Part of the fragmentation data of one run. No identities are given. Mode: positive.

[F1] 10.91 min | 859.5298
strong (>30%): 791.5290 792.5361
medium (5-30%): 813.5114 339.1873 793.5289 226.9520 522.6007 438.4890 791.6333 497.3055 430.9225 792.7705 409.0720 439.5186 580.3925 121.1000 367.2203 481.3808 309.1452 331.1992 481.5729 628.3741 702.8793 708.4785 722.9455 693.8484 375.1964 392.1462 467.5298 227.9451 535.2966 610.8610 337.8426 523.6018 556.8438 560.5037

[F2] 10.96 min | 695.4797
strong (>30%): 362.9212 692.4537 692.5160 226.9554 346.2791 693.5237 467.2594 95.0942 468.2784 469.2768 158.9678 609.7983 148.9816 284.8229 452.3764 558.7798 227.9629 420.7921 693.4775 211.2078 283.2128 316.2312 691.7601 203.0504 282.0551 175.0677 362.9871 654.3205 691.5358 299.2121 621.3633 691.4969 560.4976
medium (5-30%): 561.5024 420.8761

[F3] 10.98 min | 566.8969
strong (>30%): 362.9269 226.9518 430.9154
medium (5-30%): 294.9362 548.5395 158.9625 532.3615 363.9316 264.2641 564.6402 179.1092 431.9178 333.7133 121.1041 564.6187 522.5521 530.5264 564.5987 421.2531 249.1629 213.1296 264.2900 286.2047 284.2820 523.2881 549.6144 564.8412 208.2047 565.3284 234.2286 533.3354 265.2648 283.2828 497.3048 563.4539 289.2161

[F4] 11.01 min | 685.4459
strong (>30%): 226.9532 682.4573 242.9248 681.4399 362.9255 447.9054 176.9842 683.0978 235.1276 598.8316 683.5939 352.8197 227.9651 683.5501 285.2386 647.9647 416.8966 614.8740 229.1416 262.2614 281.9071 388.8564 668.3836 265.9584 417.9213 494.5461 589.7584 158.9654 311.2593 384.1336 200.9477 403.3219 418.2957 559.4792 671.5777

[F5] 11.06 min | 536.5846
strong (>30%): 284.2902 284.3244 534.5862 519.4331 533.3345 453.7895 436.4748 335.2609 520.3168 283.2276 497.2953 318.7827 472.7945 520.4984 534.3572 263.2528 289.7855 444.3756 503.0738 311.2534 158.9628 489.3521 492.3064 533.4190 262.2494 380.3915 492.5392 202.9623 298.3212 333.2631 491.2383 534.4508
medium (5-30%): 503.4612 489.8002 521.5862

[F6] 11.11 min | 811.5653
strong (>30%): 811.5541
medium (5-30%): 809.5237 373.1112 226.9492 497.3077 569.3290 807.5353 385.1840 201.0386 302.0894 301.0840 639.3953 377.2676 498.8962 158.9679 570.3307 612.3665 645.5979 498.3038 457.2004 808.5250 375.1419
weak (<5%): 423.2724 494.5555 443.1929 293.1834 420.8900 405.8253 261.1031 306.9031 556.3348 809.7315 455.2765 146.1164 386.1839 386.2286

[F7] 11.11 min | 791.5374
strong (>30%): 791.5278 721.4803
medium (5-30%): 226.9523 722.4916 158.9644 497.3088 317.2092 456.8407 475.3858 521.3099 625.5128 723.4850 125.1011 243.0900 499.3084 538.3210 789.5134 184.8821 284.8262 482.2059 507.5745 498.8993 301.2122 524.8369 729.5742 744.6014 274.1853 522.5891 629.4671 727.5435 163.0616 243.9441 349.2149 361.4415 494.5717 602.5555

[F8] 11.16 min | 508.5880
strong (>30%): 256.3045 506.5636 492.2887 230.2314 196.8112 256.2516 238.2517 289.0507 439.1567
medium (5-30%): 481.3104 284.3293 201.9626 226.9545 385.3178 311.8857 505.5006 270.3132 284.2925 505.4432 503.2940

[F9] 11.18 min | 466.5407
strong (>30%): 466.5363
medium (5-30%): 464.5090
weak (<5%): 226.9499 242.2789 284.8179 352.8092 427.2990 359.8298 111.1152 158.9636 272.2887 377.2288 464.2799 226.2516 243.2854 362.9324 354.7472 400.8011 426.2464 203.0315 304.9876 464.4515 463.3232

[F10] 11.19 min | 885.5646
strong (>30%): 885.5539
medium (5-30%): 226.9500 826.5507 362.9239 882.5776 609.2755
weak (<5%): 825.5482 489.0995 336.1490 693.4036 516.2598 429.5030 462.0012 720.4681 147.1177 522.6514 719.8378 158.9625 745.8666 838.8417 881.7359 431.1876 456.8535 488.0481 560.2709 739.4229 819.5543 146.1151 591.2923 610.2886 813.5484 883.5984 525.8277 660.8072 721.4443 470.2645

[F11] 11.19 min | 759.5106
strong (>30%): 759.5023
medium (5-30%): 481.2759 519.2874 226.9529 522.5928 456.8350 520.2950 482.2845 696.5087 239.1202 246.1827 142.9471 430.9175 523.6016 354.9050 201.0794 488.9015 557.7627 219.0484 556.8593 203.1875 297.2341 698.4994 416.7989 520.4650 578.5172 621.4018 256.2295 299.0762 158.9688 577.4502 691.4527 624.8602 756.5413 757.5283 498.8924

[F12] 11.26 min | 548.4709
strong (>30%): 545.3630 546.5424 546.3672 545.5511 546.4010 333.2047 546.5764 159.9756 226.9582 518.3524 480.3499 284.2889 156.0676 66.8839 421.8254 355.3562 503.3234 215.1773 511.3344 411.8859 546.8466 166.0847 310.3093 378.8323 540.8127 243.9407 301.2501 546.4562 270.3068 445.2377 459.0553 545.8650 421.2983
medium (5-30%): 228.9465

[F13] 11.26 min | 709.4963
strong (>30%): 495.2667 494.5653 495.5800 158.9566 397.2174 146.1214 226.9432 551.3332 705.4594 644.4785 495.3002 639.4879 384.1230 466.5397 184.0819 439.2106 599.0720 630.3904 240.1261 573.4692 379.2248 472.0630 707.2382 707.4760 285.1049 663.4518 215.1160 433.2951 669.8682 705.7886 575.5587 664.4617 404.9134 430.9205 706.4948

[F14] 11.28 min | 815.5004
strong (>30%): 747.5012 748.5052
medium (5-30%): 749.5078 769.4921 469.2752 770.4839
weak (<5%): 519.2917 750.5165 470.2767

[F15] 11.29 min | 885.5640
strong (>30%): 747.5013 748.5084
medium (5-30%): 885.5552 749.5059 469.2743 470.2845
weak (<5%): 519.2874 750.5044 352.2981 883.4909 817.4833 882.4789 560.2682 881.5016 109.1035 211.2022 217.1031 448.3018 705.5942 715.7284 415.3232

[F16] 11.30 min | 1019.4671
strong (>30%): 747.5001 748.5026
medium (5-30%): 749.5062 469.2741 973.4523 750.4944 837.4624 769.4770 494.5624 770.4843 509.2633 744.8957 259.0736 604.3115 712.6434 905.4431 520.2878 1017.6639 255.1748 536.5776 839.4700 953.6601 521.3074 664.4560 974.4448 718.9908 183.1382 545.5451 158.1510 560.2889 975.4456 1016.6741 215.1427 1017.7708 377.2695 471.0913

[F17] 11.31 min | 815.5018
strong (>30%): 747.5016 748.5061
medium (5-30%): 469.2749 749.5068 519.2910 769.4868
weak (<5%): 470.2861

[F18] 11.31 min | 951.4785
strong (>30%): 747.4977 748.5070
medium (5-30%): 749.5041 905.4616 559.2846 469.2792 769.4840 519.2955 509.2674 815.4894 257.1851 158.9590 285.2455 906.4524 247.2008 905.5634 434.3283 559.4394 323.3465 291.1495 491.2522 638.4932 208.0268 273.1947 286.2696 863.5787 522.5854 771.5359
weak (<5%): 281.0681 485.2842 748.7035 207.0605 523.1316 541.2723 248.2157 445.4235

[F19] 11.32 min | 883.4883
strong (>30%): 747.4998 748.5049
medium (5-30%): 469.2733 749.5052 519.2883 470.2847
weak (<5%): 748.6135 494.5638 750.5188 520.3012 347.1581 881.6104 257.1149 770.5300

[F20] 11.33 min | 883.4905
strong (>30%): 747.5012 748.5038
medium (5-30%): 749.5035 469.2739
weak (<5%): 519.2964 881.6107

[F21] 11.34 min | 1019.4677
strong (>30%): 747.4991 748.5045 494.5648 749.5078
medium (5-30%): 973.4374 469.2800 974.4445 226.9504 837.4570 544.5503 769.4731 732.5182 1016.7993 949.7881 559.2793 637.2507 742.2520 447.2857 520.2805 1017.8181 443.8197 184.1442 578.7343 609.3022 619.3459 690.4339 799.6722 107.0837 375.3079 495.5590 522.6302 560.2866 749.8793 379.2047 490.3300 490.8105

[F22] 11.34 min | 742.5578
strong (>30%): 469.2778 519.2932
medium (5-30%): 285.2414 335.2575 470.2704 447.2955 286.2406 261.2173 243.0802 109.0992 211.2051 546.4423 563.4649 99.0532 585.4515 336.2504 185.0486 203.0587 337.2683 173.1402
weak (<5%): 269.2479 516.8495 354.2581 243.2042 91.0392 147.1290 373.2707 450.0260 127.0342 226.9514 111.1167 145.0577 555.2946 327.2525 541.8135 740.2958

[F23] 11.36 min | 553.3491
strong (>30%): 497.2768 498.2816
medium (5-30%): 441.2109 551.6302 499.2832
weak (<5%): 352.9023 550.6304 291.1110 553.3561 508.5514 488.9282 480.8640 405.3794 498.3882

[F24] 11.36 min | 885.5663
strong (>30%): 747.5004 748.5043
medium (5-30%): 749.4976 470.2839 575.2664 882.6096 837.4384 827.5305 519.2972 593.2151 447.8824 524.8151 858.5757 285.2389 495.1576 649.4963 883.5591 459.2080 635.4615 721.4881 569.3765 754.1563 881.7014
weak (<5%): 226.9488 447.3434 553.2312 559.2820 446.1991 237.2445 278.2102 816.9512 572.1010 883.6271 751.5295 838.4870 748.6514

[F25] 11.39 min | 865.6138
strong (>30%): 865.6010
medium (5-30%): 863.5959 226.9487 660.8004 494.5621 362.9233 793.5464 862.7931 498.9170 349.2371 702.8705 320.8574 566.8878 425.2826 243.9595 300.2043 294.9478 393.1315 305.1698 622.4052 851.5118 289.1790 494.3926 584.8786 862.7259 228.1972 697.4221 796.5700 507.3366 591.2545 770.8597 862.6002 864.0914 158.9666 592.8168 797.2755

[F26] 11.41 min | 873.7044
strong (>30%): 226.9486 362.9310 709.4825 495.5717 871.6857 494.5692 430.9124 524.8521 283.2660 748.4942 274.1915 466.5350 50.9525 217.1025 277.1326 545.6785 747.5253 598.7889 821.2357 837.4738 555.3264 420.7956 593.2692 158.9651 566.8832 705.5290 740.8577 855.6915 227.9445 250.1912 675.4012 701.4852 163.0697 326.8820 352.9063 499.4323

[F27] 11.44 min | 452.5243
strong (>30%): 187.0332 317.9100 261.0251 378.2271 382.3062 381.2951 313.6799 394.3508 405.9402 449.2604 409.2996 449.3385 411.0773

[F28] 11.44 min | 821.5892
strong (>30%): 494.5501 749.4976 498.9052 756.0753 805.5842 430.2830 373.7272 430.9164 570.4450 316.1912 738.2906 789.6038 401.2022 603.4431 453.1584 536.5723 523.5751 522.5879 169.0444 465.3225 819.5244 776.5820 359.1558 750.5233 752.4942 226.9490 709.4327 819.6393

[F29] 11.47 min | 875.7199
strong (>30%): 875.7072 873.6896
medium (5-30%): 362.9234 226.9547 495.5549 522.5886 430.9088 709.4668 320.8666 874.1365 210.1502 453.1595 458.8462 522.8934 748.5380 872.6707 520.3478 693.5796 383.2729 447.8998 623.2296 809.5510 281.2031 234.1525 338.3469 727.5160 810.6727 283.2594 375.3690 739.5693 788.6329 721.8915 857.6923 747.4813
weak (<5%): 871.6821 736.5034

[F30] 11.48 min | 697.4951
strong (>30%): 697.4874
medium (5-30%): 158.9622 430.9182
weak (<5%): 695.5566 294.9426 323.2198 156.0978 695.4609 461.9179 673.7904 272.1988 657.3780 226.9530 693.7072 444.8733 498.8955 292.2271 335.3196 655.6000 434.6684 630.8865 181.0434 560.4616 665.4468 221.1839 228.9530 422.8694 521.5076 652.3323 523.6187 385.1973 693.4766 694.4912 326.2396

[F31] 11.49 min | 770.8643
strong (>30%): 226.9516 158.9637 430.9096 498.8926 699.5133 362.9243 702.8622 491.2477 566.8845 519.2982
medium (5-30%): 363.9236 494.5563 523.5869 567.9122 636.4328 291.9005 653.0290 566.9291 451.8904 241.2011 156.9868 226.9787 367.2945 227.9582 259.0621 313.2716 313.1776 636.4680 474.3138 291.1869 335.2504 607.4080 634.8755 698.4952 767.5604 270.7755

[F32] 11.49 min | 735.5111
strong (>30%): 735.5023
medium (5-30%): 430.9136 226.9516 158.9663 494.5622 469.2812 455.2580 522.5953 498.8965 362.9242 495.5760 285.2534 559.4772 499.3448 173.0513 509.2943 508.3110 536.5732 719.6424 448.3013 732.8340 508.6072 394.3330 506.2669 556.4355 550.3441 507.2781 732.6460 733.8188 438.4889 470.2932 523.5936

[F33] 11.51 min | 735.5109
strong (>30%): 735.5015 430.9134
medium (5-30%): 494.5609 469.2732 226.9512 362.9279 566.8918 733.8425 507.2995 732.8325 495.5721 294.9349 498.9022 158.9614 731.5024 732.8918 733.5471 431.9113 522.5853 733.0751 527.8453 303.2547 462.8644 327.1518 414.2052 623.0134 289.2140 600.0146 659.4235 733.6224 282.9759 408.3444 532.4693 311.9323 469.3270
weak (<5%): 329.1817

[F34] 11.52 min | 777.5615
strong (>30%): 777.5508
medium (5-30%): 495.5591 494.5632 522.6006 775.8853 709.4854 362.9313 431.0457 707.5160 297.1852 774.5288 158.9658 524.2618 495.2903 715.4741 708.4957 774.8705 227.2039 477.2726 494.2749 556.7885 421.2671 566.8984 697.5718 463.2070 773.5023 337.2765 524.5854 643.1293 271.1494 464.4072 533.3975 708.6070 775.4670 404.9009 469.2713

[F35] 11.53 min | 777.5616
strong (>30%): 777.5524 774.8757 494.5640
medium (5-30%): 495.5662 773.5128 710.4979 709.4948 226.9525 774.5194 775.8813 775.5203 522.5982 775.4482 761.4866 447.9147 432.9242 522.9188 576.5262 704.2328 775.6566 272.1994 431.9191 702.8865 523.6078 773.6785 118.1355 505.8740 764.6754 489.1909 158.9648 574.7546 776.0387 495.2936 593.9704 146.1124 235.1372

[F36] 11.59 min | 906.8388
strong (>30%): 226.9518
medium (5-30%): 661.3010 904.5773 362.9285 770.8584 903.5632 459.2120 575.2694 702.8616 223.0643 566.8986 321.2523 662.2883 608.2562 556.9096 558.5684 471.0996 777.5227 227.9499 606.2845 158.9565 287.1555 634.8774 462.2340 487.2455 504.2483 515.2512 172.1360 789.1707 906.8411 366.8997 531.2444 651.4982 676.7170 773.4821 460.2463

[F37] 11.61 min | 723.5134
strong (>30%): 685.4333 686.4374
medium (5-30%): 226.9536 515.8818 430.9020 687.4471 719.8401 137.0661 227.9420 376.2069 335.2464 430.9538 721.5720 134.0974 441.3117 176.9320 218.9309 319.2292 333.0998 456.8325 116.0503 721.4408 674.5558 694.8865 703.4543 495.8946 563.4808 585.2838 721.4795 379.9104 634.5306 686.6789 420.8853 712.4517 719.5616 204.0583

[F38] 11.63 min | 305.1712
strong (>30%): 303.1508 303.1976 184.9639 167.0151 249.1859 216.0519 303.1158 236.1355 283.8973 235.2115 177.0913 189.0903 237.1055

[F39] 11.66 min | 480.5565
strong (>30%): 243.9348 382.2686 254.2882 258.8919 157.1237 395.2221 256.2567 441.3449 242.2807 243.0031 478.5549 478.4132

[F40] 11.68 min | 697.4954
strong (>30%): 469.2732
medium (5-30%): 470.2774 285.2396 441.2444 362.9278 226.9490 243.0826 211.2037 430.9077 472.2910 462.8487 175.0751 447.2952 471.2835 563.4833 185.0376 324.2296 515.4685 247.2277 429.2838 257.2222 471.0288 328.2487 695.5067 229.2136 694.6059 117.0512 267.0600 128.0362 286.2407 314.2019 235.1185 99.0401 625.1327 694.7559 123.1162

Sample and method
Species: Cyanobacteria
Acquired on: maXis
Study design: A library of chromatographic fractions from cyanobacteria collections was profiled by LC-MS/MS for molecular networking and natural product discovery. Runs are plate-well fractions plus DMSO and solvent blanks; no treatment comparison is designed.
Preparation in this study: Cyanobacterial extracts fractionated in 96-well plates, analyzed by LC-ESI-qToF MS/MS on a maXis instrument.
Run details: method: LC-ESI-qToF MS/MS, maXis
Study: Cyanobacteria
